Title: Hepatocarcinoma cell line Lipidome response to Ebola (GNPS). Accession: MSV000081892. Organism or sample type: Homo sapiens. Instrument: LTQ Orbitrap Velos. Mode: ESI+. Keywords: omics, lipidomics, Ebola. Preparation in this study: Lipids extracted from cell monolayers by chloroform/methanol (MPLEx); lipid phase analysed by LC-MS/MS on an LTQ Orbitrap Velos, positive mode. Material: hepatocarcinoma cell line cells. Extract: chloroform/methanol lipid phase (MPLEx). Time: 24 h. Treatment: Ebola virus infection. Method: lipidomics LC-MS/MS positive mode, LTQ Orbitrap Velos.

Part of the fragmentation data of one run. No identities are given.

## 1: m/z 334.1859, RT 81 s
317.172(1000)
316.213(750)
314.993(71)
299.191(114)
291.365(67)
283.229(51)
274.256(176)
267.272(42)
247.891(42)
243.290(40)
239.247(42)
229.170(40)
225.169(46)
215.111(79)
205.182(69)
204.100(128)
201.186(56)
198.902(63)
189.185(49)
173.106(44)
171.166(245)
169.178(521)
167.181(133)
159.145(54)
157.105(448)
153.120(50)
149.010(341)
139.128(130)
131.075(107)
129.142(66)
113.122(200)
109.069(171)
99.052(190)
97.124(364)
71.090(45)

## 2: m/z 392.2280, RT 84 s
375.228(1000)
374.315(973)
357.290(427)
356.338(182)
341.199(139)
339.250(59)
334.268(99)
333.282(59)
332.321(160)
329.143(211)
325.276(57)
280.255(81)
279.167(85)
262.246(77)
223.082(67)
215.061(61)
188.192(51)
181.221(49)
179.228(62)
169.068(93)
167.046(80)
157.089(318)
155.185(53)
149.125(77)
145.103(61)
139.149(51)
137.159(53)
127.105(131)
125.119(72)
123.049(152)
115.158(193)
113.041(308)
111.128(161)
101.131(114)
99.052(247)
97.117(175)

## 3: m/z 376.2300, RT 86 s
359.212(1000)
358.350(308)
357.305(85)
341.148(443)
325.302(69)
299.207(93)
241.218(45)
171.097(86)
169.074(85)
157.060(570)
141.156(77)
137.155(44)
127.064(51)
123.118(105)
115.143(66)
113.047(109)
111.134(93)
109.053(86)
99.056(433)

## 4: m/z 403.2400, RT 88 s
386.247(729)
385.215(1000)
375.408(44)
368.202(138)
367.126(118)
361.185(56)
359.320(49)
357.335(160)
349.341(43)
347.267(47)
345.294(122)
343.260(203)
341.258(62)
339.288(82)
331.288(42)
329.183(105)
326.282(60)
315.220(51)
304.976(47)
303.309(42)
301.132(87)
287.187(44)
283.232(198)
277.280(57)
273.195(52)
271.181(99)
259.179(42)
255.193(91)
245.109(44)
215.143(43)
213.052(51)
211.014(78)
197.100(66)
195.172(63)
175.130(61)
123.142(78)

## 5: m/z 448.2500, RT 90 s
431.246(1000)
430.355(280)
429.421(81)
413.309(264)
412.420(57)
401.172(47)
397.117(56)
390.210(51)
381.219(124)
373.299(42)
371.251(115)
318.271(315)
301.221(119)
243.127(45)
204.172(99)
187.225(71)
171.183(45)
169.143(279)
167.108(53)
165.051(85)
157.095(138)
155.130(57)
153.151(59)
141.030(121)
139.063(43)
137.102(79)
125.089(89)
123.155(211)
115.064(168)
113.111(145)
111.142(72)
109.141(108)
101.107(66)
99.010(127)
97.110(109)
95.118(47)

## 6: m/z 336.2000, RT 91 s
319.282(288)
318.224(1000)
301.234(112)
300.266(91)
290.196(50)
278.218(100)
276.221(69)
274.289(43)
273.263(49)
248.258(44)
222.193(163)
218.097(64)
206.265(47)
205.205(40)
162.202(50)
141.096(52)
137.003(48)
123.124(75)
109.092(53)

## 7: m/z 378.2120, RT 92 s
363.272(72)
361.226(978)
360.306(1000)
359.418(357)
343.097(396)
327.783(111)
320.313(79)
319.333(71)
318.203(230)
315.368(71)
295.837(70)
278.197(71)
269.212(94)
248.147(716)
246.140(107)
231.240(186)
210.252(82)
199.171(118)
179.223(208)
171.161(118)
169.093(107)
159.085(109)
157.139(511)
151.161(100)
142.144(285)
141.122(465)
137.141(108)
131.155(191)
123.143(441)
115.108(533)
113.145(849)
109.144(104)
107.130(77)
99.126(934)
85.120(168)
82.983(129)

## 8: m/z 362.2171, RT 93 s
345.172(1000)
344.166(271)
327.264(73)
302.036(79)
295.250(62)
215.079(64)
181.144(50)
157.148(148)
155.167(51)
141.107(61)
139.132(42)
123.162(121)
115.147(84)
113.115(132)
101.083(114)
99.058(270)
97.087(222)

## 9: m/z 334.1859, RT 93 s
317.234(1000)
316.257(532)
299.245(152)
281.161(43)
276.236(82)
274.269(120)
267.303(43)
257.276(93)
239.093(56)
215.179(41)
204.176(99)
197.116(49)
187.176(92)
178.178(44)
171.193(196)
169.106(185)
167.144(82)
165.208(41)
159.166(42)
157.172(145)
149.101(315)
143.083(42)
141.169(134)
125.083(48)
122.983(138)
115.038(271)
113.112(309)
109.110(230)
101.071(205)
99.126(161)
97.075(164)

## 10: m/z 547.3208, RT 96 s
538.808(199)
530.350(644)
529.469(1000)
528.839(781)
515.303(169)
512.495(264)
511.715(306)
503.316(246)
501.444(195)
494.275(151)
489.311(241)
487.322(405)
485.393(134)
473.236(167)
471.286(180)
459.344(489)
449.136(443)
445.369(124)
427.144(165)
417.191(799)
416.277(150)
415.176(170)
391.118(122)
387.237(115)
377.228(172)
375.333(128)
357.245(211)
343.316(159)
331.216(120)
329.288(130)
318.915(156)
311.340(157)
285.167(131)
225.023(155)
135.149(118)
123.030(128)

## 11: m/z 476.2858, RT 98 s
460.326(544)
459.368(1000)
458.451(126)
442.300(159)
441.367(133)
433.391(74)
431.394(74)
419.372(72)
417.320(123)
413.219(51)
403.396(51)
400.284(91)
389.298(83)
379.185(48)
363.301(55)
357.311(43)
347.326(121)
346.357(99)
329.323(60)
307.353(62)
303.201(48)
291.156(46)
271.299(44)
215.171(47)
211.241(46)
181.206(51)
179.153(50)
169.164(44)
157.124(57)
139.050(46)
137.140(49)
123.118(67)

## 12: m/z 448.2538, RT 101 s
431.207(1000)
430.386(427)
429.412(190)
413.236(304)
401.360(59)
397.309(98)
395.228(75)
388.293(72)
381.371(103)
371.183(172)
357.173(49)
318.268(391)
317.249(50)
301.248(95)
229.251(56)
225.184(50)
204.177(134)
187.124(95)
183.165(62)
179.127(53)
171.153(102)
169.125(291)
167.141(57)
165.179(56)
157.059(232)
155.180(76)
141.137(172)
137.099(74)
127.062(90)
125.084(71)
123.103(160)
115.131(225)
111.058(94)
109.026(191)
101.139(103)
97.102(141)

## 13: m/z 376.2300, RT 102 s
359.182(1000)
358.382(249)
357.392(59)
341.203(312)
301.240(43)
299.211(53)
169.055(105)
157.059(498)
141.173(45)
139.090(42)
125.113(57)
123.125(93)
115.090(74)
113.036(155)
111.022(77)
109.077(58)
101.052(50)
99.050(336)
97.122(111)

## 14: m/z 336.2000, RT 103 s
319.169(332)
318.156(1000)
301.325(104)
300.204(71)
292.147(74)
290.301(95)
278.264(69)
276.202(44)
259.089(51)
258.309(61)
250.229(47)
248.228(147)
222.204(141)
218.232(57)
201.138(53)
137.988(63)
131.110(45)
123.129(62)
113.135(87)
109.101(41)
101.125(60)
99.032(52)
97.116(112)

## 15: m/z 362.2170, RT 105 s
345.219(1000)
343.334(41)
327.145(150)
325.827(63)
302.222(65)
295.238(44)
288.147(53)
285.140(44)
232.148(99)
181.104(73)
179.214(51)
157.100(147)
150.190(41)
141.127(49)
127.130(41)
123.142(95)
115.120(132)
113.070(191)
111.142(78)
101.105(78)
99.132(316)
97.077(189)
95.053(60)

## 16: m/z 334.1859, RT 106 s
325.285(41)
317.279(1000)
316.121(535)
299.265(250)
292.303(45)
288.160(41)
276.290(122)
274.263(178)
271.225(112)
270.163(63)
267.275(45)
257.227(53)
246.089(58)
220.207(63)
204.122(149)
201.221(55)
189.025(53)
171.093(211)
169.081(308)
167.179(107)
165.011(66)
157.077(211)
155.189(88)
149.162(179)
143.001(77)
141.155(42)
138.997(53)
137.171(109)
125.126(117)
123.133(157)
115.006(242)
113.058(188)
111.107(173)
109.137(179)
101.128(287)

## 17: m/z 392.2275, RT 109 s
384.309(55)
375.206(1000)
374.299(785)
373.388(186)
357.321(273)
350.243(58)
346.424(86)
341.267(99)
334.264(61)
333.232(89)
332.168(95)
329.358(106)
301.252(54)
280.156(78)
279.278(63)
262.153(101)
243.132(57)
185.156(54)
171.133(107)
169.194(105)
167.159(91)
157.068(300)
153.132(53)
150.082(58)
149.069(105)
141.165(57)
139.141(85)
131.142(96)
125.085(74)
115.141(140)
113.056(318)
109.146(137)
101.132(113)
99.128(200)
97.060(215)
95.124(75)

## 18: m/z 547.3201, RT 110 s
530.386(865)
529.310(1000)
528.343(173)
512.290(406)
511.414(240)
503.397(247)
500.337(94)
494.550(101)
489.330(321)
487.181(241)
473.353(147)
471.407(186)
459.343(251)
449.058(326)
433.255(125)
431.194(115)
427.346(289)
417.180(980)
415.252(149)
401.176(192)
389.116(122)
373.377(110)
361.268(99)
359.152(133)
347.248(123)
345.346(130)
343.239(147)
327.124(94)
321.297(120)
313.371(102)
311.317(192)
273.310(151)
267.157(149)
255.177(95)
229.048(123)
123.041(183)

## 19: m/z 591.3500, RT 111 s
574.360(415)
573.481(1000)
572.752(262)
556.343(315)
555.335(123)
547.241(161)
545.432(97)
533.332(242)
531.169(499)
529.332(141)
517.355(254)
514.270(103)
503.281(349)
497.338(108)
493.263(141)
491.236(98)
487.349(136)
477.491(171)
471.213(169)
461.402(557)
460.788(252)
447.332(97)
445.384(109)
405.229(148)
403.289(155)
401.144(139)
375.185(126)
347.241(148)
327.186(100)
317.023(119)
293.062(129)
273.137(96)
255.139(130)
253.163(122)
211.073(133)
181.121(137)

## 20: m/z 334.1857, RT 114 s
317.196(1000)
316.292(934)
299.239(128)
292.294(72)
283.203(49)
276.290(51)
274.080(148)
271.209(54)
257.154(83)
246.266(48)
225.186(63)
204.143(219)
202.068(47)
201.100(51)
187.170(64)
185.188(42)
171.066(242)
169.086(286)
167.113(216)
157.108(369)
156.204(48)
155.107(107)
149.050(173)
141.115(82)
139.128(67)
137.074(64)
131.173(41)
125.110(63)
123.042(77)
121.064(56)
115.124(381)
113.099(366)
111.082(90)
109.144(294)
101.036(288)
97.058(351)

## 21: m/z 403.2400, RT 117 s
386.220(812)
385.335(1000)
384.694(242)
368.344(156)
367.361(129)
361.345(101)
359.273(55)
357.332(167)
349.879(51)
347.228(67)
345.215(178)
343.228(125)
339.213(69)
329.266(184)
326.308(152)
325.196(64)
315.269(51)
304.984(107)
299.150(85)
289.189(86)
285.141(101)
283.263(102)
271.136(102)
269.230(57)
255.095(103)
241.027(94)
227.065(66)
211.107(81)
205.183(56)
197.228(73)
195.168(100)
179.108(77)
177.175(58)
163.078(114)
157.121(61)
123.047(89)

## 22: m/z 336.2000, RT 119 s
319.234(239)
318.312(1000)
301.172(89)
300.161(79)
290.247(55)
278.129(138)
276.208(68)
238.281(74)
222.228(106)
179.152(52)
169.123(49)
164.198(68)
161.200(68)
158.854(57)
153.182(42)
137.933(44)
137.181(42)
97.122(79)

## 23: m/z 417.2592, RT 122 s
401.044(1000)
383.318(253)
382.457(43)
367.275(62)
358.290(47)
343.147(41)
341.217(87)
288.150(51)
169.058(44)
157.077(69)
123.136(87)
121.157(52)
113.122(62)
111.125(82)
99.109(116)

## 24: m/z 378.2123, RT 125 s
361.272(1000)
360.283(756)
359.286(255)
343.199(314)
337.317(78)
332.326(80)
327.207(222)
318.199(86)
315.313(83)
311.151(71)
295.177(67)
287.330(69)
285.325(67)
279.861(68)
248.230(477)
240.278(76)
231.026(130)
227.101(68)
220.189(104)
215.161(96)
157.138(299)
155.109(162)
153.134(83)
142.063(261)
141.109(224)
139.136(73)
123.106(397)
119.047(78)
115.126(446)
113.034(526)
111.025(359)
109.130(241)
99.081(607)
97.119(306)
95.117(116)
85.098(153)

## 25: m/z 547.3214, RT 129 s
538.670(81)
530.412(513)
529.422(1000)
528.521(159)
512.346(323)
511.482(91)
501.454(123)
496.452(62)
489.355(130)
487.312(127)
485.353(125)
471.425(50)
470.277(60)
459.302(124)
449.174(125)
445.451(55)
433.454(50)
427.261(93)
417.366(426)
416.266(77)
415.095(61)
357.341(67)
345.251(106)
325.151(49)
317.350(55)
307.232(102)
303.054(63)
300.314(52)
289.234(49)
287.230(51)
229.199(58)
218.996(56)
177.211(52)
171.148(90)
169.134(49)
123.164(92)

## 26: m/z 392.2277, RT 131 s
375.188(775)
374.331(1000)
357.185(417)
348.304(44)
341.163(87)
334.258(60)
332.307(93)
331.213(48)
330.349(57)
329.228(97)
325.142(65)
317.287(47)
295.259(46)
280.167(64)
279.347(42)
262.257(156)
211.259(41)
181.199(46)
177.146(40)
171.157(92)
169.218(105)
157.163(219)
153.124(48)
150.096(43)
149.061(68)
137.095(48)
131.141(42)
125.147(66)
123.122(94)
115.146(151)
113.028(296)
111.096(114)
109.138(116)
101.091(54)
99.067(184)
97.057(170)

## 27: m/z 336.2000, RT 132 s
319.258(422)
318.254(1000)
300.297(87)
294.170(69)
290.295(74)
278.299(74)
276.291(83)
222.167(92)
218.122(62)
208.246(48)
178.194(44)
164.151(102)
157.032(41)
145.130(45)
142.968(46)
139.137(51)
123.076(80)
115.036(79)
101.080(92)

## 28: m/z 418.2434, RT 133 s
410.675(78)
402.312(482)
401.315(1000)
400.686(139)
391.391(58)
384.209(117)
383.373(138)
377.340(70)
375.306(130)
373.408(191)
363.150(43)
361.257(133)
359.345(193)
355.281(40)
345.423(55)
321.045(43)
319.361(64)
317.362(43)
307.244(42)
299.254(80)
291.146(41)
289.346(44)
275.275(49)
233.116(47)
197.224(52)
191.221(43)
179.172(42)
171.137(54)
169.185(41)
157.144(54)
123.108(95)
99.108(59)

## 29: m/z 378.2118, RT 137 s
369.884(106)
369.245(100)
363.294(95)
361.213(929)
360.275(1000)
359.346(247)
343.216(305)
342.352(156)
333.298(91)
332.386(99)
327.245(141)
320.238(141)
318.391(115)
316.373(67)
315.207(128)
296.352(69)
290.259(60)
287.137(81)
248.208(359)
231.162(67)
206.244(75)
157.136(346)
155.086(144)
151.133(60)
143.125(83)
142.146(232)
141.158(254)
137.137(89)
125.064(67)
123.062(344)
115.042(439)
113.130(294)
109.099(149)
101.137(218)
99.099(669)
85.083(175)

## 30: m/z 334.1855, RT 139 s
317.215(1000)
316.249(817)
315.391(76)
306.291(48)
299.146(268)
298.168(118)
288.212(55)
274.285(63)
271.277(57)
258.183(49)
257.193(63)
246.179(60)
220.268(49)
204.229(137)
193.172(56)
187.052(63)
178.149(52)
171.185(346)
169.074(263)
167.135(148)
161.055(57)
157.126(241)
155.192(77)
151.185(60)
149.155(126)
141.089(122)
139.033(75)
131.148(141)
129.096(60)
127.036(70)
123.155(146)
115.081(129)
113.046(241)
111.022(128)
101.106(334)
99.123(115)

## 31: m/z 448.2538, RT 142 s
431.249(1000)
430.375(599)
429.415(164)
413.237(309)
412.483(84)
397.200(86)
395.368(57)
385.355(49)
381.261(79)
373.127(59)
371.274(107)
321.073(70)
318.197(375)
301.194(67)
260.133(47)
243.156(65)
229.281(64)
204.177(89)
187.085(83)
171.176(61)
169.095(362)
165.211(47)
163.199(52)
157.137(146)
153.197(61)
141.175(141)
139.098(57)
127.092(74)
125.089(117)
123.087(179)
115.096(158)
113.068(127)
111.111(102)
109.114(114)
101.080(62)
99.069(171)

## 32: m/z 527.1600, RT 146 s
518.295(43)
510.364(137)
509.328(443)
508.382(212)
492.659(94)
491.351(95)
469.396(88)
468.448(83)
467.174(244)
453.348(78)
439.205(86)
397.189(108)
395.396(41)
367.282(40)
365.136(1000)
353.216(42)
347.117(463)
344.252(54)
339.181(72)
337.220(51)
327.290(41)
295.336(58)
283.132(77)
267.119(43)
209.172(50)

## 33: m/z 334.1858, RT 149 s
317.207(1000)
316.249(725)
299.204(116)
290.177(102)
274.251(203)
273.273(73)
269.175(82)
246.229(68)
241.265(67)
234.179(75)
227.037(60)
217.136(107)
215.074(180)
198.990(77)
192.854(89)
189.046(79)
187.137(112)
171.172(475)
169.076(276)
167.151(297)
157.117(189)
153.103(96)
149.148(327)
141.165(126)
131.138(105)
126.942(110)
125.150(153)
124.059(68)
115.078(392)
113.069(318)
111.147(175)
109.093(125)
101.067(383)
99.108(163)
97.079(369)
79.037(125)

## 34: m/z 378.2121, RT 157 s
369.397(110)
361.239(602)
360.327(1000)
346.204(231)
345.206(977)
343.340(194)
333.146(91)
317.750(186)
315.271(133)
314.246(121)
313.277(404)
300.957(105)
290.188(124)
289.262(188)
245.273(86)
234.118(91)
230.844(156)
187.237(327)
171.194(210)
159.193(139)
157.078(253)
155.190(99)
142.170(98)
141.103(272)
129.043(119)
124.885(90)
123.108(230)
121.125(108)
116.055(90)
115.028(304)
113.106(461)
110.965(391)
101.115(343)
99.079(664)
97.084(350)
95.063(156)

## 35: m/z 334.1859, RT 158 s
325.916(99)
317.176(1000)
316.239(985)
306.371(174)
299.184(493)
298.170(161)
290.234(215)
288.183(112)
281.044(82)
276.277(134)
274.232(237)
264.038(78)
257.159(112)
247.018(98)
218.130(112)
215.037(204)
213.139(83)
204.103(77)
188.155(189)
187.117(191)
186.218(221)
185.170(226)
175.989(83)
171.061(263)
169.168(274)
167.098(200)
157.114(262)
155.196(105)
149.135(166)
147.057(92)
139.080(170)
127.071(136)
117.910(167)
113.132(228)
111.150(156)
101.131(180)

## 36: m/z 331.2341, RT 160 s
256.165(133)
199.137(196)
187.103(94)
185.127(1000)

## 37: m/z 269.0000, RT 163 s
186.996(277)
186.912(127)
104.992(1000)

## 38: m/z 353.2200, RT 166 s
335.250(759)
321.210(1000)
317.293(120)
309.199(96)
307.316(137)
295.123(345)
293.210(435)
291.233(80)
281.174(77)
279.193(160)
271.206(168)
265.169(610)
253.202(137)
252.197(72)
251.202(80)
249.234(94)
239.182(193)
238.194(70)
237.169(236)
235.275(105)
233.203(65)
223.182(317)
221.144(92)
211.136(58)
209.038(243)
207.163(125)
195.124(171)
193.120(92)
183.193(58)
181.062(167)
180.184(62)
179.189(75)
169.128(117)
163.161(59)
137.040(167)
123.040(270)

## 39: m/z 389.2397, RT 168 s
357.268(64)
314.265(64)
288.195(1000)
243.149(112)
199.188(178)
185.148(57)

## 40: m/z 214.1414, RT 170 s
197.139(1000)
196.068(808)
186.241(72)
185.194(182)
178.170(83)
172.108(94)
168.185(213)
157.036(180)
156.114(40)
155.105(237)
150.186(52)
144.006(201)
139.178(71)
137.137(80)
129.878(108)
123.140(207)
72.969(67)
58.073(51)
